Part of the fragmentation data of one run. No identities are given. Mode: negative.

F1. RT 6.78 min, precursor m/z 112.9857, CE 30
strong (>30%): 56.481 69.055

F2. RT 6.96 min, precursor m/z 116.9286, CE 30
strong (>30%): 53.991 59.889 63.854 75.210 101.050

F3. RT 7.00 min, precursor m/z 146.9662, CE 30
strong (>30%): 61.988
medium (5-30%): 87.925 102.949 119.050
weak (<5%): 60.890 90.879 90.933 118.973 123.946

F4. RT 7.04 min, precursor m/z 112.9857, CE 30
strong (>30%): 59.235 60.603 67.464 75.629 77.432

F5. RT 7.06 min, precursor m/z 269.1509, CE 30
strong (>30%): 68.728 97.439 114.056
medium (5-30%): 59.098 81.571 137.300 140.463 232.261 238.656

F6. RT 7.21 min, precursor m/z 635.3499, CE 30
strong (>30%): 61.988 333.123
medium (5-30%): 180.918 486.735 615.637

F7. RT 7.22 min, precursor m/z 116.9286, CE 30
strong (>30%): 71.562 79.083 87.418 93.403 102.255

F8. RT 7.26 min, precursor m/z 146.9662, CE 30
strong (>30%): 61.988
medium (5-30%): 87.925 102.949 123.947
weak (<5%): 92.093 115.136 121.964

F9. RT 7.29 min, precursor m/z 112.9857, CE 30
strong (>30%): 54.992 62.098 74.308

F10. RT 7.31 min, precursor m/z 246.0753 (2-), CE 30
strong (>30%): 96.960 246.075
medium (5-30%): 395.190
weak (<5%): 68.901 97.442 154.178 188.913 204.086 396.193

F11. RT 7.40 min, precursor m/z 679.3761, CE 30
strong (>30%): 61.988 75.034 93.897 137.903 176.869 220.109 246.900 250.067 255.072 321.357

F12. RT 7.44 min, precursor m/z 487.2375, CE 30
strong (>30%): 487.237
weak (<5%): 126.841 196.854 310.285

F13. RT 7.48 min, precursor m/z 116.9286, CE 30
strong (>30%): 51.292 52.669 65.599 69.774 72.436 86.712 97.440 101.962 110.811 114.120

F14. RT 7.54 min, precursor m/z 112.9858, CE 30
strong (>30%): 50.030 54.187 62.193 63.493 94.392 97.439

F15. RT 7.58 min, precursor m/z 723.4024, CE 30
strong (>30%): 61.988 622.743
medium (5-30%): 52.994 244.166 313.331 433.903

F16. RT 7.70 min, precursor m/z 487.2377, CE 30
strong (>30%): 487.237
medium (5-30%): 54.140
weak (<5%): 54.137 68.993 73.089 97.440

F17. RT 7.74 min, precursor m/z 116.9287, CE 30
strong (>30%): 60.124 80.735 89.685 97.438

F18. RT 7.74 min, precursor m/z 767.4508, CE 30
strong (>30%): 61.988
medium (5-30%): 124.965 156.200 213.905

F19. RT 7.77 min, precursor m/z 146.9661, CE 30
strong (>30%): 61.988
medium (5-30%): 87.925 102.949
weak (<5%): 54.005 58.959

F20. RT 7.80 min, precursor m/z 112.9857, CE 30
strong (>30%): 56.962 59.486

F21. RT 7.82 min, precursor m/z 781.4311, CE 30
strong (>30%): 60.060 111.946 142.103 235.148 319.236 395.206 410.460 629.230 764.948 772.195

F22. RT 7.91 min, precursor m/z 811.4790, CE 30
strong (>30%): 61.989 69.037 248.148 337.069 370.374

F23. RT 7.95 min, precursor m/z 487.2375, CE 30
strong (>30%): 487.237
weak (<5%): 487.091 487.120 487.354 487.385

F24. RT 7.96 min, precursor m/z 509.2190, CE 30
strong (>30%): 509.219
weak (<5%): 70.893 114.056 186.933 202.233 246.888 247.960 469.229 489.193 491.207

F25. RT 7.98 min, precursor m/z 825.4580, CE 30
strong (>30%): 64.934 216.048 256.021 279.003 437.378 658.300 734.568 772.926

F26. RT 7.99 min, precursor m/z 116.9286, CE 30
strong (>30%): 55.436 56.765 59.058 63.077 63.324 106.221

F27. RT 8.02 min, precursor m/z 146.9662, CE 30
strong (>30%): 61.988
medium (5-30%): 102.949
weak (<5%): 58.959 66.007 81.954 87.925

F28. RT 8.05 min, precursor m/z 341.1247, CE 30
strong (>30%): 121.029 341.126
medium (5-30%): 267.067
weak (<5%): 59.014 122.033 282.091 326.081

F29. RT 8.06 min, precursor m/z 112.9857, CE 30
strong (>30%): 90.713 97.441

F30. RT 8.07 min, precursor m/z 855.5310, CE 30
strong (>30%): 61.988 73.957 234.070 393.965 400.765 423.777 507.372 772.370 836.574

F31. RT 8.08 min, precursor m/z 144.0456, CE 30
strong (>30%): 144.045
medium (5-30%): 70.480 97.440
weak (<5%): 59.425 78.762 135.757

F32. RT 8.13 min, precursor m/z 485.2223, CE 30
strong (>30%): 485.222
medium (5-30%): 53.916
weak (<5%): 53.913 54.027

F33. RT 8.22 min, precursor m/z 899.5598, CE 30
strong (>30%): 63.525 70.605 84.147 85.361 345.349 387.251 820.876

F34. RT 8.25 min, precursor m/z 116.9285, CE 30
strong (>30%): 66.621 70.506 74.104 77.105

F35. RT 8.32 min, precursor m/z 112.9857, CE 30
strong (>30%): 53.886 65.968 91.240 91.494 98.554

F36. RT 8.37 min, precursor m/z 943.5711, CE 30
strong (>30%): 67.922 97.442
medium (5-30%): 97.435 100.160 105.645 925.491

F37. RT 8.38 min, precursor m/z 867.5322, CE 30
strong (>30%): 867.531
medium (5-30%): 72.993 101.024 105.056 772.378
weak (<5%): 60.931 264.067 315.270 411.025

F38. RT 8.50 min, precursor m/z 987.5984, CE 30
strong (>30%): 137.050 158.948 250.780 315.683 426.499 520.713 709.074 734.679 772.169 890.482

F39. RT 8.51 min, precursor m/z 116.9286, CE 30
strong (>30%): 76.393 97.438

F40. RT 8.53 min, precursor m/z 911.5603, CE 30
strong (>30%): 911.558
medium (5-30%): 72.993 90.072 99.126 101.024 105.056 447.899 539.738 697.120 716.786

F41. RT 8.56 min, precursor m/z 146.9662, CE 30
strong (>30%): 61.988
medium (5-30%): 102.949
weak (<5%): 87.925 123.946 146.966

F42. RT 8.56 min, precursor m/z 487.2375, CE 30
strong (>30%): 487.237
weak (<5%): 68.037 70.022

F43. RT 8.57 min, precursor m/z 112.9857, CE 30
strong (>30%): 56.253 61.947 67.655 68.785 76.284 100.804

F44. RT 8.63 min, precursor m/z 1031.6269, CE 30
strong (>30%): 332.659 350.820 372.066 522.875

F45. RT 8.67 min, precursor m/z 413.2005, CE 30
strong (>30%): 413.201
medium (5-30%): 96.960
weak (<5%): 61.988 68.102 70.978 83.963 114.056 121.030 224.141 345.702

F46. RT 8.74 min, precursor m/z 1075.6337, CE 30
strong (>30%): 75.415 97.601 250.361 491.144

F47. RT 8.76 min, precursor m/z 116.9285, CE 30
strong (>30%): 52.923 57.944 84.105 114.895

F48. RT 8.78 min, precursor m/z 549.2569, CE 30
strong (>30%): 88.040 429.214 549.256
medium (5-30%): 61.988 201.124 268.166 430.217 459.223 460.217 493.577

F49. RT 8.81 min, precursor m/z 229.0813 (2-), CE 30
strong (>30%): 229.081
medium (5-30%): 68.024 72.993 96.960 97.441 185.118 383.152
weak (<5%): 68.020 75.009 384.156

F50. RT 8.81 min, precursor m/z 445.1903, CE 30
strong (>30%): 445.190
medium (5-30%): 96.960 383.190
weak (<5%): 61.988 68.017 68.021 272.166 380.882 399.186

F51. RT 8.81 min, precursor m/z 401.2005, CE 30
strong (>30%): 401.200
weak (<5%): 50.031 58.934 61.988 96.960 198.200

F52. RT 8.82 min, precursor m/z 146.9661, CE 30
strong (>30%): 61.988
medium (5-30%): 87.925 102.949
weak (<5%): 90.934 123.947

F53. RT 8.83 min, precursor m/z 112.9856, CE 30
strong (>30%): 57.464 59.532 66.397 80.105 80.256 85.475 97.440 101.756

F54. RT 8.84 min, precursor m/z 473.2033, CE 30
strong (>30%): 121.029 473.202
medium (5-30%): 67.968 67.972
weak (<5%): 59.014 61.029 61.988 122.033 399.071 411.104

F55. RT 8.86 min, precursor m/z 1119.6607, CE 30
strong (>30%): 330.783 374.400 375.869 512.802 554.971 771.927

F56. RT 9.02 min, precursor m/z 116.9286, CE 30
strong (>30%): 68.329 97.440
medium (5-30%): 56.568 86.634 92.076 92.723 113.978

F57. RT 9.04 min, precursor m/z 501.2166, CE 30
strong (>30%): 501.216
medium (5-30%): 67.927 96.960
weak (<5%): 61.988 90.049 255.150 270.149 276.274 330.398 439.226

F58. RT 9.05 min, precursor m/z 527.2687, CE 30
strong (>30%): 527.268
medium (5-30%): 96.960
weak (<5%): 77.881 142.023 197.067 250.731 326.114

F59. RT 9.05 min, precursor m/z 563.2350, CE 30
strong (>30%): 51.074 61.988 95.084 129.010 142.062 195.852 415.710 508.787 552.064 559.715

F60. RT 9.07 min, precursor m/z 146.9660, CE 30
strong (>30%): 61.988
medium (5-30%): 87.925 102.949
weak (<5%): 58.959 123.946

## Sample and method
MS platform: Thermo Scientific Q Exactive Plus
